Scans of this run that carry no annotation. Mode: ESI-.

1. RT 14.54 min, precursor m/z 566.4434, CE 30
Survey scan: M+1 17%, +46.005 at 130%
strong (>30%): 99.010
medium (5-30%): 61.988

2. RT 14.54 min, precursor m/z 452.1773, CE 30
strong (>30%): 61.988 112.987
medium (5-30%): 118.910 153.063 198.252 203.205 265.991 320.170 359.167 414.766
weak (<5%): 57.994 65.070

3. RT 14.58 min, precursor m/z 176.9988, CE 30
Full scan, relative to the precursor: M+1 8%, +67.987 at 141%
strong (>30%): 92.997 113.003
medium (5-30%): 132.973 133.030 133.067 176.999
weak (<5%): 61.988 71.056 71.058 115.922 134.062

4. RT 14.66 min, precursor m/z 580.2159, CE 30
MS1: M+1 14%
strong (>30%): 255.233
medium (5-30%): 68.892
weak (<5%): 61.988

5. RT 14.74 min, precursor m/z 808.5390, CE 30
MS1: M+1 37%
strong (>30%): 255.233
medium (5-30%): 69.097 69.099 111.083 285.207
weak (<5%): 95.859 256.237 539.773 542.652 764.835 782.985

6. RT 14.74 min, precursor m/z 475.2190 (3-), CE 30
strong (>30%): 112.987 475.218
medium (5-30%): 112.609 113.128 113.441 119.647 120.547 149.909 151.925 158.976 182.947 184.847 330.693 414.995 489.690 676.918 816.048 1177.919

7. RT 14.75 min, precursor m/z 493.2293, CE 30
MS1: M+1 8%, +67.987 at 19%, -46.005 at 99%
strong (>30%): 61.988 87.009
medium (5-30%): 112.987 115.922 220.786 241.738 259.119 284.175 311.957 320.154 464.997

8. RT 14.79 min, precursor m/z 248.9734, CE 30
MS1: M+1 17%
strong (>30%): 248.973
medium (5-30%): 112.987

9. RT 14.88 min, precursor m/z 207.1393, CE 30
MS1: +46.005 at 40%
strong (>30%): 162.984 207.139
medium (5-30%): 61.988 87.926 103.921 118.994 123.947 186.999
weak (<5%): 163.004 166.993

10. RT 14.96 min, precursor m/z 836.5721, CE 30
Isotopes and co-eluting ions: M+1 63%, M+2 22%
strong (>30%): 255.233 295.228
medium (5-30%): 78.959 168.044

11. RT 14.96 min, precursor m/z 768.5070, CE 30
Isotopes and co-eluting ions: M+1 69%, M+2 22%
strong (>30%): 78.959 96.970 259.022 606.451
medium (5-30%): 61.988 215.264 407.892 466.112 535.772 573.540 768.506
weak (<5%): 70.982 80.925 146.053 231.752 311.315 629.140

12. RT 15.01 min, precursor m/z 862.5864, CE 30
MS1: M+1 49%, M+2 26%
strong (>30%): 281.249 295.228
medium (5-30%): 78.959 112.986 168.044 632.463
weak (<5%): 106.063 183.103 196.833 246.881 328.197 328.217 622.478 700.206 734.492 825.024

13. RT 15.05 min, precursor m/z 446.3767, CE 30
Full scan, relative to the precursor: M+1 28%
strong (>30%): 446.376
weak (<5%): 61.988 87.009 112.986 163.077

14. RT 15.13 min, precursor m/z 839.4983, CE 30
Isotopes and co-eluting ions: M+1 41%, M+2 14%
strong (>30%): 83.051 152.996 241.012 257.176 283.264 419.256
medium (5-30%): 61.988 78.959 145.052 223.001 259.022 297.038 581.310 599.319 839.496
weak (<5%): 81.035 96.970 127.041 147.891 210.260 244.780 284.266 315.049 603.151

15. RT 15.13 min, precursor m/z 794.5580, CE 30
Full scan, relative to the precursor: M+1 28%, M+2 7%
strong (>30%): 255.233 271.227
medium (5-30%): 61.988 70.080 70.081 78.959 96.970
weak (<5%): 617.636 632.468

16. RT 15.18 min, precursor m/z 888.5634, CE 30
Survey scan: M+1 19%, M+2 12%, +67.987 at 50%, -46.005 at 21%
strong (>30%): 112.987
weak (<5%): 61.988 150.136 246.119 247.874 330.911 479.193 559.996

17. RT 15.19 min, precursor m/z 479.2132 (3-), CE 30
strong (>30%): 99.046 102.917 112.986 123.205 185.569 204.681 315.006 427.147 506.094 516.849 554.231 568.342 657.154 664.537 787.959 810.997 996.892 1050.470 1173.070 1301.299 1366.673

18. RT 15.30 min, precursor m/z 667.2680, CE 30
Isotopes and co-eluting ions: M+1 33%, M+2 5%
strong (>30%): 61.988

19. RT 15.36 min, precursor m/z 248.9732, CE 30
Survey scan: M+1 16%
strong (>30%): 248.973
medium (5-30%): 112.987
weak (<5%): 228.990

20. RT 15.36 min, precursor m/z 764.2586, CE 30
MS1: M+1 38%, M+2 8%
strong (>30%): 115.922
medium (5-30%): 56.935 158.976 217.871 386.986 545.874 630.441 641.812 699.149

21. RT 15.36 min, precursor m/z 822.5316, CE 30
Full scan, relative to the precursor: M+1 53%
strong (>30%): 253.217
medium (5-30%): 168.044 301.217 787.782
weak (<5%): 59.013 61.988 69.947 213.171 224.070 305.742 315.663 410.249 482.373 546.864

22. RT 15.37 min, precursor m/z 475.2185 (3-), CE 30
strong (>30%): 112.987
medium (5-30%): 103.392 111.271 145.051 235.983 333.876 366.841 501.320 511.626 560.177 595.172 646.502 666.917 670.468 676.694 878.335 1087.259 1089.645 1175.150 1297.321

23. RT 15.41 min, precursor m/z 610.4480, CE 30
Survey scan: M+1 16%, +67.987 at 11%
strong (>30%): 68.995 68.997 550.423
medium (5-30%): 61.988 181.807 202.123 549.502

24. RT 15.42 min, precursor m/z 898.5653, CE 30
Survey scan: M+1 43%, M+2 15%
strong (>30%): 301.217 329.248
medium (5-30%): 112.986 154.882 168.044 257.227 293.774 407.010 421.449 455.298 533.488 656.768

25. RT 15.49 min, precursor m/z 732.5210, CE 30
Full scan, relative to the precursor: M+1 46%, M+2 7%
strong (>30%): 281.248
medium (5-30%): 140.013 271.227
weak (<5%): 196.038

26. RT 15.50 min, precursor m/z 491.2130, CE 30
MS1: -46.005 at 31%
strong (>30%): 61.988 69.052
medium (5-30%): 86.917 112.987 274.859 418.267 435.180 457.299

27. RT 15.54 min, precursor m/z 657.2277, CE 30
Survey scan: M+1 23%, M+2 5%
strong (>30%): 61.988

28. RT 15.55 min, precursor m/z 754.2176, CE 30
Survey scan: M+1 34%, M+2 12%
strong (>30%): 115.921
medium (5-30%): 58.974 151.945 158.976 255.233 277.016 354.836 549.149 657.560

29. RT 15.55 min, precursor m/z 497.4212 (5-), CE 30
strong (>30%): 497.420
weak (<5%): 190.929 238.295 249.622 409.954 529.540 635.588 1063.405 1633.792 1700.079 1774.658 1828.588 2317.493

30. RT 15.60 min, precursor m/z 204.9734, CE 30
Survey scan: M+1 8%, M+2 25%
strong (>30%): 204.973
medium (5-30%): 158.952
weak (<5%): 73.030 79.957 92.997 120.992 140.998 141.012 160.968 162.894 164.997 185.004

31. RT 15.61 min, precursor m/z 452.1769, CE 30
strong (>30%): 61.988 112.987
weak (<5%): 68.014 105.910 180.974 209.957 211.874 252.757

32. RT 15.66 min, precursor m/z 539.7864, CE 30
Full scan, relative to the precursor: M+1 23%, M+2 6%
strong (>30%): 61.988 146.939
medium (5-30%): 54.020 77.081 149.943 280.871 345.403 385.470 400.703 434.922

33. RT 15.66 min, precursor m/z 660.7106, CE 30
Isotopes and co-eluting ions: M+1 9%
strong (>30%): 61.988
medium (5-30%): 88.123 97.882 112.946 114.077 148.133 196.188 237.080 409.422 412.807 446.487 488.694

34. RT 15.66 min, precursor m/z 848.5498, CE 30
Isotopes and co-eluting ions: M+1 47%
strong (>30%): 277.217 279.233 303.233
medium (5-30%): 69.030 69.032 301.217
weak (<5%): 168.044 329.249

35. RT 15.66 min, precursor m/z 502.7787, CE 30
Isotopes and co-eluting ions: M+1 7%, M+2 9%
strong (>30%): 61.988 69.011 69.013 112.986
medium (5-30%): 51.023 68.996 69.010 82.021 124.915 146.072 189.110 311.855 370.872

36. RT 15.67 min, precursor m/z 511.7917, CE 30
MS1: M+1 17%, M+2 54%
strong (>30%): 61.988 69.008 69.010
medium (5-30%): 51.929 95.020 176.069 288.889 291.947 326.988 345.366 355.369

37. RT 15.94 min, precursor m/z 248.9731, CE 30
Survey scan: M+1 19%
strong (>30%): 248.973
medium (5-30%): 112.987
weak (<5%): 103.921 160.991

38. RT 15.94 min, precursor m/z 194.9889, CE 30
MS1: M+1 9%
strong (>30%): 130.993
weak (<5%): 92.930

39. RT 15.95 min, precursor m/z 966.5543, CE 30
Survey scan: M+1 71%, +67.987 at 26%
strong (>30%): 112.987
medium (5-30%): 69.098
weak (<5%): 303.232 352.006

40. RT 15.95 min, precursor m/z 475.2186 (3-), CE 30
strong (>30%): 112.987 145.051
medium (5-30%): 124.198 143.767 148.102 152.023 192.583 208.965 214.664 229.934 258.728 322.184 343.397 382.285 552.582 774.266

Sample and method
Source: Homo sapiens
MS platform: Thermo Q Exactive Orbitrap
Preparation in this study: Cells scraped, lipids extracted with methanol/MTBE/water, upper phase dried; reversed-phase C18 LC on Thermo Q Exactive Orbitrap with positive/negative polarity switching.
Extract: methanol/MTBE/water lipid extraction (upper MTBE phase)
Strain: MiaPaCa-2
Material: pancreatic cancer cells
This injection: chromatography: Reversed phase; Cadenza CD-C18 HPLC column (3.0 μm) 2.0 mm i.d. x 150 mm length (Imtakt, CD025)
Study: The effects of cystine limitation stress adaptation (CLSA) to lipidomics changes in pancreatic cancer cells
